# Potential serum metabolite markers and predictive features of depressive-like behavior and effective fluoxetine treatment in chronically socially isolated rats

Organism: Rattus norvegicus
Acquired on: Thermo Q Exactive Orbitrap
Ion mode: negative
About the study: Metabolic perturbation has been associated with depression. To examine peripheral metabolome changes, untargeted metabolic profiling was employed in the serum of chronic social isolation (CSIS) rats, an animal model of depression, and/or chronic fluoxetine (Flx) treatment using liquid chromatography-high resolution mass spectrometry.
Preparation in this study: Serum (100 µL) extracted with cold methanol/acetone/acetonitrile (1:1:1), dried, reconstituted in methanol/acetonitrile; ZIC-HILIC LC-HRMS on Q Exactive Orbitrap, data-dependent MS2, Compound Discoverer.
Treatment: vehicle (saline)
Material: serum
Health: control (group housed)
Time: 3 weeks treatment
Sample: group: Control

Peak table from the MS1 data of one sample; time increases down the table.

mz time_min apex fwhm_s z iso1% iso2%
105.0240 4.83 2.4e4 33 - - -
121.0056 4.83 1.6e4 95 - - -
296.9799 4.88 7.6e4 17 - - -
294.1016 4.88 5.9e4 20 - - -
89.0160 4.88 5.6e4 26 - - -
410.0162 4.88 5.6e4 13 - - -
246.9917 4.88 5.5e4 17 - - -
206.0135 4.88 5.4e4 20 - - -
209.0673 4.88 5.4e4 46 - - -
299.0773 4.88 5.1e4 20 - - -
554.3149 4.88 4.0e4 17 - - -
138.0318 4.88 3.1e4 13 - - -
567.3173 4.88 2.7e4 17 - - -
293.1242 4.88 2.0e4 56 - - -
134.0008 4.88 2.0e4 168 - - -
211.0465 4.88 1.6e4 40 - - -
134.0485 4.94 2.3e5 16 - - -
218.0675 4.94 1.5e5 20 - - -
130.0521 4.94 9.3e4 33 - - -
189.9978 4.94 2.8e4 53 - - -
133.0147 4.94 1.3e4 17 - - -
71.0139 4.99 1.4e5 16 - - -
259.0181 4.99 4.8e4 20 - - -
220.9768 4.99 4.5e4 16 - - -
489.9735 4.99 2.8e4 13 - - -
254.8729 4.99 2.7e4 23 - - -
452.9956 4.99 2.3e4 13 - - -
375.1940 4.99 2.0e4 26 - - -
531.8549 4.99 1.9e4 23 - - -
255.0879 4.99 1.7e4 33 - - -
358.9551 4.99 1.4e4 16 - - -
230.9971 5.05 3.9e5 23 1 9 3
323.0706 5.05 1.1e5 23 1 17 -
176.0184 5.05 9.0e4 23 - - -
63.7466 5.05 7.7e4 23 - - -
239.0774 5.05 6.6e4 20 - - -
553.3017 5.05 5.8e4 23 - - -
260.0020 5.05 4.0e4 33 - - -
527.9967 5.05 3.1e4 13 - - -
386.0662 5.05 3.0e4 20 - - -
439.1606 5.05 2.3e4 17 - - -
162.0240 5.05 2.3e4 20 - - -
373.0387 5.05 1.9e4 20 - - -
305.0598 5.05 1.8e4 17 - - -
232.0071 5.05 1.7e4 33 - - -
233.0282 5.05 1.3e4 30 - - -
188.0030 5.10 1.1e5 20 - - -
254.9930 5.10 9.8e4 26 - - -
89.0362 5.10 3.2e4 20 - - -
248.0776 5.10 2.8e4 23 - - -
255.0723 5.10 2.2e4 17 - - -
156.0314 5.10 1.4e4 33 - - -
254.9366 5.10 1.3e4 17 - - -
88.0411 5.10 1.1e4 17 - - -
168.9821 5.10 9.5e3 13 - - -
86.0002 5.16 2.5e5 20 - - -
185.0228 5.16 1.7e5 30 1 7 26
71.0139 5.16 1.5e5 23 - - -
195.0516 5.16 1.3e5 66 - - -
107.0247 5.16 3.0e4 106 - - -
162.9790 5.16 2.4e4 50 - - -
115.0050 5.21 4.1e5 43 1 5 -
308.0734 5.21 4.0e5 17 1 8 -
335.1095 5.21 1.7e5 17 1 17 -
351.1045 5.21 1.2e5 17 - - -
106.0238 5.21 1.0e5 129 - - -
458.0875 5.21 1.0e5 13 - - -
132.0314 5.21 7.4e4 23 - - -
431.0977 5.21 6.8e4 13 - - -
265.0828 5.21 6.4e4 17 - - -
421.1104 5.21 5.7e4 17 - - -
145.0630 5.21 5.5e4 23 - - -
433.1577 5.21 4.2e4 13 - - -
272.0501 5.21 3.5e4 26 - - -
305.0336 5.21 3.4e4 30 - - -
378.1589 5.21 2.3e4 40 - - -
169.0628 5.21 2.3e4 17 - - -
175.0174 5.21 2.3e4 30 - - -
361.0888 5.21 2.2e4 13 - - -
155.0473 5.21 1.8e4 30 - - -
197.0073 5.21 1.7e4 33 - - -
372.1775 5.21 1.4e4 40 - - -
112.0417 5.21 1.4e4 36 - - -
348.1119 5.21 1.2e4 30 - - -
203.0569 5.21 1.2e4 36 - - -
245.1143 5.27 2.6e5 20 1 11 -
157.0283 5.27 2.2e5 13 - - -
219.0685 5.27 1.4e5 16 - - -
167.0570 5.27 1.3e5 17 - - -
250.0682 5.27 9.4e4 20 - - -
159.0254 5.27 8.6e4 13 - - -
235.0634 5.27 8.5e4 20 - - -
146.9671 5.27 5.2e4 36 - - -
125.0732 5.27 4.6e4 23 - - -
218.0723 5.27 4.2e4 13 - - -
211.0829 5.27 4.0e4 16 - - -
234.0670 5.27 3.6e4 13 - - -
223.0497 5.27 3.4e4 17 - - -
269.1139 5.27 2.6e4 20 - - -
127.0526 5.27 2.5e4 30 - - -
96.9607 5.27 1.6e4 33 - - -
204.0882 5.27 1.6e4 66 - - -
160.0625 5.27 1.5e4 63 - - -
325.0962 5.27 1.5e4 36 - - -
339.0543 5.27 1.5e4 23 - - -
143.0837 5.27 1.4e4 17 - - -
153.0205 5.27 1.4e4 23 - - -
232.9837 5.27 1.3e4 27 - - -
383.0264 5.27 1.3e4 13 - - -
201.0389 5.27 8.1e3 20 - - -
411.1075 5.33 5.4e4 16 - - -
337.0387 5.33 4.1e4 30 - - -
234.0079 5.33 3.9e4 13 - - -
92.9287 5.33 3.4e4 33 - - -
539.2859 5.33 3.0e4 26 - - -
421.1359 5.33 2.6e4 13 - - -
201.0543 5.33 2.3e4 17 - - -
438.1266 5.33 2.3e4 13 - - -
154.0157 5.33 2.2e4 43 - - -
96.9610 5.33 2.2e4 27 - - -
323.0599 5.33 2.1e4 23 - - -
129.9769 5.33 1.4e4 30 - - -
230.0676 5.33 1.2e4 33 - - -
149.0465 5.38 2.1e5 33 - - -
429.0819 5.38 1.2e5 16 - - -
119.9483 5.38 4.7e4 36 - - -
263.0578 5.38 2.9e4 46 - - -
127.0162 5.38 1.6e4 17 - - -
551.2856 5.38 1.3e4 23 - - -
277.0022 5.44 5.8e5 23 1 11 6
122.9771 5.44 2.3e5 56 - - -
157.0153 5.44 9.5e4 63 - - -
456.0718 5.44 8.2e4 16 - - -
197.0461 5.44 8.2e4 23 - - -
521.0716 5.44 8.1e4 20 - - -
431.1417 5.44 7.0e4 17 - - -
173.0087 5.44 3.3e4 13 - - -
82.0302 5.44 3.1e4 13 - - -
182.0228 5.44 2.2e4 20 - - -
94.0055 5.44 2.2e4 43 - - -
89.0071 5.44 1.9e4 76 - - -
94.9259 5.44 1.9e4 36 - - -
294.0649 5.44 1.3e4 20 - - -
124.9727 5.44 1.1e4 43 - - -
472.0664 5.49 2.6e5 20 1 27 -
89.0026 5.49 8.3e4 33 - - -
359.0732 5.49 8.1e4 16 - - -
148.0415 5.49 8.0e4 17 - - -
391.0994 5.49 4.9e4 16 - - -
495.1179 5.49 2.9e4 13 - - -
293.1101 5.49 2.7e4 20 - - -
113.0006 5.49 2.2e4 126 - - -
123.0100 5.49 2.2e4 23 - - -
291.0981 5.49 2.1e4 13 - - -
357.0747 5.49 2.1e4 16 - - -
353.2000 5.49 1.7e4 33 - - -
87.0066 5.49 1.7e4 36 - - -
69.0345 5.49 1.4e4 86 - - -
89.0402 5.49 1.3e4 36 - - -
124.0164 5.49 1.0e4 30 - - -
467.0610 5.55 5.7e5 20 1 19 -
419.0943 5.55 3.8e5 20 1 18 8
86.0002 5.55 3.3e5 96 - - -
110.0261 5.55 3.3e5 13 - - -
230.1148 5.55 3.1e5 20 1 11 -
331.0782 5.55 3.1e5 16 1 15 -
111.0213 5.55 3.0e5 16 1 4 -
487.1316 5.55 1.7e5 13 - - -
200.0571 5.55 1.7e5 13 - - -
375.1296 5.55 1.6e5 20 1 14 -
363.1045 5.55 1.3e5 16 1 12 -
140.0365 5.55 1.1e5 20 - - -
152.0363 5.55 1.1e5 16 - - -
122.0261 5.55 1.0e5 20 - - -
523.1082 5.55 7.2e4 13 - - -
390.0977 5.55 7.0e4 16 - - -
404.9662 5.55 6.9e4 20 - - -
244.0595 5.55 6.6e4 13 - - -
367.0450 5.55 6.4e4 20 - - -
162.8402 5.55 6.3e4 23 - - -
160.8430 5.55 6.1e4 26 - - -
406.9632 5.55 5.5e4 20 - - -
474.1843 5.55 5.1e4 13 - - -
341.0794 5.55 4.0e4 20 - - -
133.0150 5.55 4.0e4 16 - - -
372.1048 5.55 3.9e4 13 - - -
311.0494 5.55 3.8e4 16 - - -
371.0055 5.55 3.7e4 20 - - -
182.0469 5.55 3.7e4 20 - - -
393.1151 5.55 3.7e4 16 - - -
60.7666 5.55 3.5e4 13 - - -
280.9503 5.55 3.1e4 16 - - -
280.0358 5.55 2.9e4 13 - - -
153.0315 5.55 2.9e4 13 - - -
408.9604 5.55 2.7e4 13 - - -
124.0416 5.55 2.7e4 26 - - -
164.8370 5.55 2.4e4 16 - - -
101.9348 5.55 2.4e4 53 - - -
135.0311 5.55 2.4e4 40 - - -
394.1045 5.55 2.1e4 13 - - -
